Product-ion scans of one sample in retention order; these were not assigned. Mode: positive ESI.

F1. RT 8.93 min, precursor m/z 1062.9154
{1062.902, 76%},{1045.849, 6%},{672.629, 100%},{413.268, 10%}

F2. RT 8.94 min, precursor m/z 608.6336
{608.639, 100%},{591.602, 8%},{590.629, 25%},{340.359, 7%},{286.317, 3%},{268.301, 16%}

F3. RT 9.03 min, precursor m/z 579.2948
{579.293, 24%},{301.142, 100%}

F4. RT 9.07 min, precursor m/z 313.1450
{313.147, 64%},{281.247, 4%},{239.077, 10%},{222.117, 8%},{205.086, 37%},{149.023, 100%},{91.055, 86%}

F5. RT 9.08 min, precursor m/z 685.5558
{524.476, 20%},{523.473, 6%},{496.445, 42%},{495.439, 16%},{468.415, 100%},{467.410, 46%},{440.384, 66%},{439.379, 35%},{412.352, 41%},{411.348, 27%},{369.354, 5%},{317.210, 5%}

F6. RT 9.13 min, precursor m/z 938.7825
{938.783, 100%},{903.748, 92%},{647.505, 6%},{623.505, 9%},{621.491, 6%},{603.538, 6%},{601.520, 40%},{577.522, 4%},{575.504, 13%}

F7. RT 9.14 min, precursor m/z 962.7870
{962.774, 100%},{927.748, 40%},{645.495, 3%},{625.525, 6%},{623.509, 2%},{601.521, 19%},{599.509, 4%}

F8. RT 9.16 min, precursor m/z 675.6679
{675.667, 12%},{640.630, 100%},{360.353, 27%}

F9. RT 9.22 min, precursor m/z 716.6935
{716.696, 100%},{59.062, 17%}

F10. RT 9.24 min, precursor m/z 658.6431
{658.648, 11%},{640.632, 100%},{360.353, 13%}

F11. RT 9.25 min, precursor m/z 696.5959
{696.599, 100%},{679.568, 3%},{661.614, 12%},{581.543, 4%},{397.368, 4%},{369.353, 52%},{339.288, 3%},{311.224, 6%},{293.212, 3%}

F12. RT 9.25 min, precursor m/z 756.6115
{756.608, 100%},{696.591, 24%},{397.289, 2%},{360.355, 1%},{337.242, 15%},{184.073, 1%}

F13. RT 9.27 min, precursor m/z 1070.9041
{1070.895, 100%},{680.668, 5%},{680.626, 52%},{680.486, 6%},{663.455, 16%},{413.269, 43%}

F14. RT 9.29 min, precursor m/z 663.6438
{645.675, 9%},{607.394, 100%},{551.330, 75%},{495.266, 87%},{439.206, 22%},{383.141, 9%},{369.352, 56%},{295.226, 34%},{277.215, 12%}

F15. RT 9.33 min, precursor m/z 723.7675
{723.770, 34%},{706.493, 4%},{705.696, 6%},{688.635, 27%},{663.456, 100%},{607.401, 21%},{551.333, 14%},{495.268, 7%},{88.112, 9%},{59.063, 16%}

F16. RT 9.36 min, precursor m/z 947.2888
{947.292, 100%},{59.062, 3%}

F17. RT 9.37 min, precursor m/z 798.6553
{798.655, 100%},{793.620, 2%},{780.551, 2%},{713.582, 1%},{575.508, 21%},{527.431, 2%},{525.396, 8%},{501.411, 3%},{501.388, 3%},{499.367, 2%},{408.311, 2%},{391.286, 24%},{184.072, 2%},{149.022, 3%}

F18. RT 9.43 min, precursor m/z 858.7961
{856.016, 5%},{841.693, 45%},{823.674, 5%},{613.493, 5%},{602.528, 5%},{601.518, 6%},{599.512, 9%},{585.463, 5%},{575.508, 42%},{573.493, 8%},{549.489, 85%},{547.475, 100%},{313.279, 4%},{184.074, 6%}

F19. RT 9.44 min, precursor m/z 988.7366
{953.748, 81%},{953.599, 100%},{930.756, 44%},{928.594, 29%},{920.754, 33%},{907.529, 76%},{893.519, 29%},{805.536, 27%},{760.629, 26%},{710.542, 26%},{669.523, 31%},{669.482, 74%},{643.458, 37%},{88.113, 37%}

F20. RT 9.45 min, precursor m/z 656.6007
{656.598, 30%},{639.578, 11%},{369.354, 100%},{271.230, 4%}

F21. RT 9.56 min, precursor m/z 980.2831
{980.284, 100%},{977.161, 1%},{963.253, 3%},{503.110, 14%},{429.091, 16%},{415.038, 3%},{369.124, 1%},{355.072, 10%},{341.019, 5%},{295.104, 2%},{281.052, 9%},{221.085, 4%},{207.033, 1%},{147.066, 1%}

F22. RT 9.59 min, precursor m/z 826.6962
{826.698, 100%},{809.661, 2%},{603.536, 38%},{527.410, 22%},{161.132, 2%}

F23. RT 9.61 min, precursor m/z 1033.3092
{998.669, 28%},{974.677, 20%},{973.721, 75%},{973.671, 54%},{938.567, 100%},{929.594, 13%},{897.713, 13%},{897.658, 26%},{893.627, 20%},{891.533, 13%},{888.638, 19%},{872.701, 51%},{795.658, 25%},{71.061, 45%}

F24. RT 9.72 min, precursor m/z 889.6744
{889.676, 100%},{872.738, 12%},{771.662, 1%},{616.492, 3%},{615.495, 1%},{602.522, 1%},{601.512, 2%},{592.487, 2%},{580.530, 2%},{579.527, 4%},{578.515, 15%},{577.512, 22%},{576.511, 12%},{575.503, 3%}

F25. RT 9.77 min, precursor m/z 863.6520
{863.660, 100%},{846.741, 1%},{846.704, 1%},{797.652, 1%},{604.541, 15%},{603.535, 6%},{576.508, 10%},{575.529, 1%},{575.500, 3%},{88.113, 3%}

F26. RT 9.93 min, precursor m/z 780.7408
{763.681, 5%},{591.536, 14%},{577.520, 26%},{563.505, 70%},{549.489, 26%},{537.489, 34%},{535.474, 87%},{523.474, 28%},{521.458, 100%},{509.458, 88%},{507.442, 97%},{495.442, 41%},{493.425, 23%},{481.426, 86%}

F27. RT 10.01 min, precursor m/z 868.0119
{850.767, 35%},{612.879, 43%},{597.496, 34%},{595.489, 30%},{594.525, 32%},{593.518, 30%},{580.539, 80%},{579.538, 100%},{578.532, 54%},{576.524, 31%},{565.805, 47%},{563.803, 67%},{552.509, 65%},{88.113, 63%}

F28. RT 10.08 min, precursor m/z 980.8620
{980.858, 100%},{977.609, 1%},{945.837, 1%},{945.784, 1%},{587.514, 1%},{577.524, 1%},{102.128, 15%}

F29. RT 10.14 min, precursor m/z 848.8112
{831.740, 43%},{603.529, 70%},{602.526, 53%},{601.524, 14%},{577.512, 77%},{576.509, 66%},{575.498, 96%},{574.494, 76%},{573.490, 24%},{551.496, 100%},{550.493, 96%},{549.484, 84%},{548.478, 60%},{547.475, 21%}

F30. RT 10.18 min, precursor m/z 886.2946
{886.305, 100%},{877.729, 11%},{868.855, 8%},{868.821, 5%},{868.744, 5%},{867.844, 38%},{613.899, 28%},{581.838, 49%},{580.844, 4%},{565.514, 4%},{564.504, 10%},{563.504, 6%},{265.271, 4%},{264.269, 4%}

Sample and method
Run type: pooled QC
Method: reversed-phase LC-MS positive mode QTOF
Study: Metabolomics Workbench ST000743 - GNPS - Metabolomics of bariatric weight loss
